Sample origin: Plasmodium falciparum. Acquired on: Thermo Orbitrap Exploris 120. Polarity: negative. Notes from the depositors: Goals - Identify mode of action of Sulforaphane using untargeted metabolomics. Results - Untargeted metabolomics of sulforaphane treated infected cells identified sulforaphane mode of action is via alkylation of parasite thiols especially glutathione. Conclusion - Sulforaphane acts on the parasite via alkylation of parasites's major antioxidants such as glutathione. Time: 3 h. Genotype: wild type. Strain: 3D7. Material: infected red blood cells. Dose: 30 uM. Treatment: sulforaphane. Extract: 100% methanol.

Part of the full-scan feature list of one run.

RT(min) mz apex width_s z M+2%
14.49 216.916 3.2e5 19 - -
14.49 74.968 2.1e5 22 - -
14.49 890.464 1.3e5 25 - -
14.49 814.553 1.2e5 24 - -
14.49 298.861 1.1e5 21 - -
14.49 392.784 9.5e4 24 - -
14.49 914.509 7.6e4 22 - -
14.49 836.599 7.4e4 24 - -
14.51 650.598 2.8e5 27 - -
14.51 812.554 1.5e5 21 - -
14.51 888.466 1.4e5 25 - -
14.51 254.872 1.4e5 22 - -
14.51 594.663 1.3e5 20 - -
14.51 752.552 1.2e5 27 - -
14.51 399.250 1.1e5 61 - -
14.51 693.619 1.1e5 16 - -
14.51 788.510 1.0e5 26 1 -
14.51 1028.377 7.4e4 24 - -
14.51 451.308 7.0e4 51 - -
14.51 177.931 6.8e4 16 - -
14.51 724.620 6.7e4 21 - -
14.51 277.217 6.7e4 23 - -
14.53 739.498 7.9e5 64 - -
14.53 453.336 3.6e5 64 1 -
14.53 714.596 2.0e5 25 1 24
14.53 172.926 1.9e5 20 - -
14.53 162.947 1.8e5 25 - -
14.53 156.913 1.5e5 21 - -
14.53 575.685 1.2e5 24 - -
14.53 643.641 1.2e5 20 - -
14.53 210.882 1.1e5 19 - -
14.53 119.002 1.1e5 26 - -
14.53 240.857 8.8e4 19 - -
14.53 451.312 8.7e4 10 - -
14.53 928.420 8.2e4 22 - -
14.54 512.685 7.5e5 32 - -
14.54 430.740 6.5e5 32 - -
14.54 118.958 4.8e5 25 - -
14.54 432.738 3.0e5 31 - -
14.54 97.984 2.6e5 21 - -
14.54 121.041 1.7e5 53 - -
14.54 852.508 1.3e5 22 - -
14.54 538.728 1.3e5 31 - -
14.54 725.619 8.7e4 18 - -
14.54 1026.378 8.3e4 21 - -
14.54 398.818 7.5e4 31 - -
14.54 782.553 7.5e4 15 - -
14.54 912.512 6.9e4 20 - -
14.56 612.642 4.1e5 28 - -
14.56 679.504 2.4e5 41 1 -
14.56 676.641 1.9e5 29 - -
14.56 652.596 1.5e5 28 - -
14.56 713.597 1.3e5 18 - -
14.56 850.510 1.2e5 27 - -
14.56 593.663 9.7e4 20 - -
14.56 813.554 8.4e4 17 - -
14.56 238.865 7.5e4 20 - -
14.57 514.683 3.7e5 32 - -
14.57 224.166 1.5e5 54 - -
14.57 663.619 1.0e5 21 - -
14.57 790.508 9.8e4 21 - -
14.57 695.619 8.9e4 23 - -
14.57 763.575 8.8e4 18 - -
14.57 794.576 8.3e4 21 - -
14.57 736.643 7.7e4 25 - -
14.57 732.575 7.4e4 16 - -
14.57 952.466 6.5e4 17 - -
14.59 536.730 2.7e5 31 - -
14.59 614.640 2.3e5 28 - -
14.59 764.574 8.9e4 16 - -
14.59 595.662 6.9e4 24 - -
14.60 926.421 8.1e4 24 - -
14.60 876.553 7.2e4 21 - -
14.60 775.598 6.7e4 16 - -
14.62 664.618 7.5e4 21 - -
14.63 675.642 1.1e5 24 - -
14.72 455.735 7.7e4 8 - -
14.74 93.021 6.9e4 14 - -
14.86 451.313 6.9e4 10 - -
14.88 358.799 2.5e5 15 - -
14.88 294.851 9.1e4 13 - -
14.88 278.852 6.9e4 16 - -
14.89 276.854 2.7e5 16 - -
14.92 226.164 3.6e5 116 - -
14.92 451.350 6.9e4 15 - -
14.94 220.887 3.2e5 15 - -
14.94 342.825 8.2e4 11 - -
14.95 307.151 5.2e5 18 1 -
14.95 254.863 1.0e5 15 - -
14.97 116.928 3.3e5 4 - -
14.97 138.941 8.2e4 19 - -
14.98 172.958 3.8e5 7 - -
15.00 260.880 1.1e5 14 - -
15.00 238.889 7.5e4 16 - -
15.01 100.986 1.0e5 30 - -
15.03 611.403 1.2e5 36 1 -
15.03 370.235 6.5e4 31 - -
15.04 165.019 5.2e5 17 - -
15.06 172.917 7.3e4 21 - -
15.07 729.521 7.9e4 19 1 -
15.09 386.238 3.4e5 37 1 -
15.09 204.913 7.3e4 23 - -
15.10 172.958 5.5e5 10 - -
15.10 166.984 2.8e5 29 - -
15.10 154.947 9.0e4 25 - -
15.10 195.051 8.2e4 32 - -
15.14 478.791 7.6e4 8 - -
15.15 191.020 4.8e5 10 - -
15.15 398.824 1.3e5 8 - -
15.17 147.030 1.1e5 71 - -
15.17 547.317 7.9e4 23 - -
15.18 121.041 1.6e5 12 - -
15.20 356.814 1.1e5 8 - -
15.20 421.958 7.4e4 7 - -
15.21 340.840 2.6e5 7 - -
15.23 175.025 7.4e4 20 - -
15.23 158.925 6.6e4 6 - -
15.24 90.971 1.9e5 168 - -
15.24 358.838 6.7e4 8 - -
15.29 172.958 5.9e5 8 - -
15.32 569.265 6.4e5 9 1 6
15.32 131.083 3.3e5 6 - -
15.32 74.994 1.3e5 170 - -
15.32 548.312 8.0e4 22 1 -
15.37 117.929 2.9e5 17 - -
15.37 114.934 1.2e5 12 - -
15.37 203.056 6.8e4 138 - -
15.40 138.971 7.6e4 9 - -
15.41 149.009 2.5e5 13 - -
15.41 196.976 2.1e5 7 - -
15.41 300.854 1.1e5 11 - -
15.41 210.992 7.3e4 8 - -
15.43 549.296 3.9e5 6 1 -
15.43 249.876 3.0e5 7 - -
15.43 276.847 2.6e5 11 - -
15.43 196.895 2.5e5 7 - -
15.43 111.009 1.9e5 13 - -
15.43 268.856 1.7e5 8 - -
15.43 522.755 1.4e5 7 - -
15.43 252.915 1.1e5 6 - -
15.43 196.885 9.8e4 5 - -
15.43 279.847 8.3e4 10 - -
15.43 271.858 7.9e4 8 - -
15.43 134.017 6.9e4 66 - -
15.43 152.986 6.9e4 9 - -
15.43 196.903 6.5e4 20 - -
15.44 500.773 4.1e5 6 - -
15.44 298.858 3.2e5 5 - -
15.44 174.937 2.9e5 5 - -
15.44 143.916 2.2e5 14 - -
15.44 260.867 1.9e5 8 - -
15.44 238.884 1.5e5 7 - -
15.44 394.846 1.5e5 5 - -
15.44 276.839 1.3e5 11 - -
15.44 376.836 1.3e5 6 - -
15.44 338.817 1.2e5 5 - -
15.44 118.942 1.2e5 8 - -
15.44 358.850 1.0e5 11 - -
15.44 516.747 1.0e5 6 - -
15.44 298.829 1.0e5 12 - -
15.44 138.932 8.8e4 8 - -
15.44 469.186 8.0e4 5 - -
15.44 194.927 8.0e4 5 - -
15.44 576.768 7.5e4 5 - -
15.44 471.962 7.3e4 10 - -
15.44 538.730 7.1e4 7 - -
15.46 257.865 2.2e5 7 - -
15.46 278.872 1.7e5 10 1 18
15.46 274.872 1.5e5 7 - -
15.46 238.898 1.4e5 8 - -
15.46 88.988 9.4e4 12 - -
15.46 500.760 7.2e4 6 - -
15.46 238.902 7.2e4 6 - -
15.47 282.856 1.7e5 12 - -
15.47 165.041 1.5e5 21 - -
15.49 195.906 7.0e5 16 - -
15.49 216.854 3.9e5 4 - -
15.49 272.883 3.6e5 15 - -
15.49 192.911 2.1e5 15 - -
15.49 196.904 9.3e4 9 - -
15.49 134.895 8.9e4 11 - -
15.60 165.041 1.3e5 5 - -
15.64 263.097 3.1e5 28 1 -
15.67 121.041 1.5e5 28 - -
15.73 569.265 2.5e5 29 1 9
15.73 165.041 1.5e5 14 - -
15.73 453.336 7.6e4 22 - -
15.75 116.928 4.4e5 5 - -
15.77 313.186 1.5e5 11 - -
15.77 185.091 8.5e4 12 - -
15.78 597.435 2.2e5 12 1 10
15.78 370.235 6.9e4 42 - -
15.80 513.329 7.7e5 18 - -
15.80 203.089 1.7e5 14 - -
15.80 313.089 1.2e5 10 - -
15.80 371.266 1.0e5 11 1 -
15.80 331.184 8.8e4 9 - -
15.80 170.082 8.1e4 168 - -
15.81 514.324 8.0e5 21 1 -
15.81 319.063 6.3e5 10 - -
